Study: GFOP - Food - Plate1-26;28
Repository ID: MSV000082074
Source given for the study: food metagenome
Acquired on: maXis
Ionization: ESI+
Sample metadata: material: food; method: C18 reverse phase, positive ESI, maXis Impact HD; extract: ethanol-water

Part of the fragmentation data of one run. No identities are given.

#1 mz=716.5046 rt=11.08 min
mz 311.2939 abund 119
mz 312.2985 abund 28
mz 575.5080 abund 23
mz 645.5486 abund 36
mz 713.4690 abund 22
mz 713.5605 abund 20
mz 714.4891 abund 50
mz 714.9977 abund 39
mz 716.5054 abund 999

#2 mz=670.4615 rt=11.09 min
mz 179.0670 abund 9
mz 283.2657 abund 16
mz 311.2941 abund 98
mz 312.2967 abund 13
mz 575.5124 abund 9
mz 668.6231 abund 9
mz 670.4620 abund 999

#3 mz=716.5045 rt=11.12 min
mz 311.2931 abund 128
mz 312.2979 abund 35
mz 599.5081 abund 13
mz 713.4785 abund 10
mz 713.5340 abund 22
mz 714.4898 abund 52
mz 714.9905 abund 34
mz 716.5051 abund 999

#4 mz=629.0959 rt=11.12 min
mz 585.5300 abund 31
mz 629.0942 abund 999

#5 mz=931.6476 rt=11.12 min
mz 117.0911 abund 24
mz 157.1021 abund 19
mz 621.4222 abund 21
mz 795.5532 abund 21
mz 929.6043 abund 32
mz 931.6429 abund 999

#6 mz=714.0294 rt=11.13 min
mz 123.1176 abund 78
mz 311.2947 abund 999
mz 312.2966 abund 312
mz 575.5023 abund 74
mz 645.5417 abund 59

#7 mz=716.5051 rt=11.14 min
mz 311.2921 abund 114
mz 312.2989 abund 27
mz 313.2940 abund 8
mz 377.2154 abund 8
mz 713.5344 abund 11
mz 714.4903 abund 56
mz 714.9908 abund 51
mz 716.5038 abund 999

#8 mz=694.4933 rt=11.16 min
mz 311.2932 abund 154
mz 312.2982 abund 39
mz 575.5083 abund 44
mz 692.4742 abund 174
mz 692.9847 abund 62
mz 694.4920 abund 999

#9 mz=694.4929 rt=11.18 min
mz 311.2951 abund 100
mz 312.3026 abund 26
mz 597.4828 abund 22
mz 599.4963 abund 16
mz 692.4782 abund 71
mz 692.9783 abund 38
mz 694.4913 abund 999

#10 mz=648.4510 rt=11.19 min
mz 123.0387 abund 29
mz 311.2901 abund 51
mz 608.4218 abund 35
mz 645.5407 abund 46
mz 648.4482 abund 999

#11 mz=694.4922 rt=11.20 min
mz 311.2920 abund 146
mz 312.2939 abund 38
mz 575.5029 abund 24
mz 597.4838 abund 16
mz 599.5051 abund 13
mz 692.4796 abund 28
mz 692.8051 abund 12
mz 692.9716 abund 26
mz 694.4911 abund 999

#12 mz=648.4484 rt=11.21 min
mz 311.2932 abund 34
mz 645.5493 abund 35
mz 646.5516 abund 19
mz 648.4490 abund 999

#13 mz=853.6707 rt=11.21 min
mz 283.2598 abund 19
mz 311.2973 abund 14
mz 312.2975 abund 15
mz 794.6274 abund 12
mz 851.6697 abund 22
mz 853.6745 abund 999

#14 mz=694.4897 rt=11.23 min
mz 311.2932 abund 112
mz 312.2979 abund 30
mz 575.4990 abund 6
mz 597.4871 abund 11
mz 692.4756 abund 27
mz 692.9807 abund 18
mz 694.4909 abund 999

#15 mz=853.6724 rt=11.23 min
mz 283.2622 abund 9
mz 312.3036 abund 7
mz 851.6589 abund 19
mz 853.6748 abund 999

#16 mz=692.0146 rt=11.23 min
mz 311.2948 abund 999
mz 312.2975 abund 299
mz 313.2995 abund 57
mz 689.4681 abund 76

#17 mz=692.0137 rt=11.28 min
mz 109.1018 abund 48
mz 311.2928 abund 999
mz 312.2994 abund 160
mz 313.3001 abund 48
mz 688.6427 abund 98

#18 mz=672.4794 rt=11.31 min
mz 311.2921 abund 77
mz 312.2953 abund 24
mz 575.5072 abund 23
mz 670.4621 abund 30
mz 670.9614 abund 26
mz 672.4777 abund 999

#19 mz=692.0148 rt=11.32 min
mz 311.2947 abund 999
mz 312.2937 abund 221
mz 688.6395 abund 472
mz 689.6372 abund 205

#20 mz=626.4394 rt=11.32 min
mz 341.3068 abund 55
mz 478.9953 abund 49
mz 541.0032 abund 154
mz 559.0219 abund 44
mz 623.0308 abund 999
mz 624.0299 abund 276
mz 626.4357 abund 303

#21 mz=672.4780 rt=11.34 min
mz 311.2932 abund 90
mz 312.2951 abund 23
mz 575.4957 abund 9
mz 670.4601 abund 12
mz 670.9576 abund 11
mz 672.4771 abund 999

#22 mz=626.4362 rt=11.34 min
mz 339.2897 abund 43
mz 478.9887 abund 32
mz 540.0050 abund 37
mz 541.0096 abund 105
mz 559.0298 abund 37
mz 622.0237 abund 30
mz 623.0327 abund 999
mz 624.0309 abund 234
mz 626.4333 abund 374

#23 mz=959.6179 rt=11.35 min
mz 283.2618 abund 198
mz 284.2609 abund 41
mz 621.4099 abund 37
mz 957.6393 abund 331
mz 959.6211 abund 999

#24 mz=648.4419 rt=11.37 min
mz 621.4133 abund 25
mz 645.5419 abund 378
mz 646.5438 abund 191
mz 648.4404 abund 999

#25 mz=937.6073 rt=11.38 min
mz 108.0869 abund 30
mz 117.0883 abund 26
mz 283.2618 abund 190
mz 284.2679 abund 28
mz 935.6251 abund 289
mz 937.6069 abund 999

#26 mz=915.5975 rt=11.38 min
mz 283.2607 abund 169
mz 284.2646 abund 29
mz 311.2930 abund 29
mz 339.3225 abund 23
mz 913.6129 abund 188
mz 915.5957 abund 999

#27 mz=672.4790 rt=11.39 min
mz 311.2932 abund 60
mz 312.2996 abund 15
mz 575.5013 abund 5
mz 670.4658 abund 25
mz 670.9601 abund 15
mz 672.4785 abund 999

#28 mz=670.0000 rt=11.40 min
mz 311.2939 abund 999
mz 312.3004 abund 180
mz 413.2174 abund 93
mz 667.4584 abund 71
mz 667.6824 abund 75

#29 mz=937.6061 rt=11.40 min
mz 283.2628 abund 184
mz 284.2650 abund 46
mz 339.3248 abund 41
mz 850.5594 abund 34
mz 935.6269 abund 368
mz 937.6078 abund 999

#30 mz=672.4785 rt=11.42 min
mz 311.2939 abund 69
mz 312.2969 abund 11
mz 670.4596 abund 24
mz 670.9650 abund 19
mz 672.4780 abund 999

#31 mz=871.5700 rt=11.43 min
mz 283.2598 abund 189
mz 284.2656 abund 49
mz 645.5369 abund 30
mz 868.5859 abund 28
mz 869.5861 abund 170
mz 871.5651 abund 999

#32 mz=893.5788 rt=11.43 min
mz 283.2620 abund 178
mz 284.2665 abund 32
mz 311.2897 abund 18
mz 850.0559 abund 19
mz 891.6021 abund 161
mz 893.5790 abund 999

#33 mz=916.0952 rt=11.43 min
mz 283.2624 abund 142
mz 284.2679 abund 38
mz 311.2924 abund 32
mz 829.0457 abund 32
mz 913.6117 abund 377
mz 914.1138 abund 526
mz 914.2471 abund 34
mz 916.0969 abund 999

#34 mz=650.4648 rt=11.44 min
mz 311.2947 abund 39
mz 312.3014 abund 19
mz 647.4286 abund 29
mz 647.4691 abund 32
mz 648.1073 abund 403
mz 648.4418 abund 502
mz 648.7757 abund 336
mz 650.4658 abund 999

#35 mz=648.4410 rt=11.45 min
mz 311.2951 abund 97
mz 645.5455 abund 210
mz 646.5382 abund 60
mz 648.4428 abund 999

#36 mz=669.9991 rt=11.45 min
mz 311.2945 abund 999
mz 312.3020 abund 156
mz 667.4517 abund 223
mz 667.7852 abund 216
mz 668.1212 abund 181
mz 668.4457 abund 92

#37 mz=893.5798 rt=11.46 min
mz 283.2619 abund 115
mz 284.2634 abund 56
mz 891.6035 abund 291
mz 891.6993 abund 35
mz 891.9589 abund 28
mz 893.5786 abund 999

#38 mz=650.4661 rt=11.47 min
mz 311.2943 abund 30
mz 312.2961 abund 11
mz 337.2669 abund 16
mz 647.4291 abund 17
mz 648.1091 abund 145
mz 648.4409 abund 158
mz 648.7727 abund 92
mz 648.9601 abund 12
mz 650.4648 abund 999

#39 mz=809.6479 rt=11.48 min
mz 148.9958 abund 10
mz 283.2621 abund 10
mz 311.2972 abund 12
mz 639.4998 abund 20
mz 640.4975 abund 16
mz 805.5298 abund 34
mz 806.0307 abund 125
mz 806.5313 abund 81
mz 806.9973 abund 10
mz 807.0419 abund 26
mz 807.5457 abund 13
mz 807.5881 abund 24
mz 809.6481 abund 999

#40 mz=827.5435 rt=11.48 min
mz 283.2689 abund 75
mz 824.5558 abund 40
mz 825.5620 abund 52
mz 827.5410 abund 999
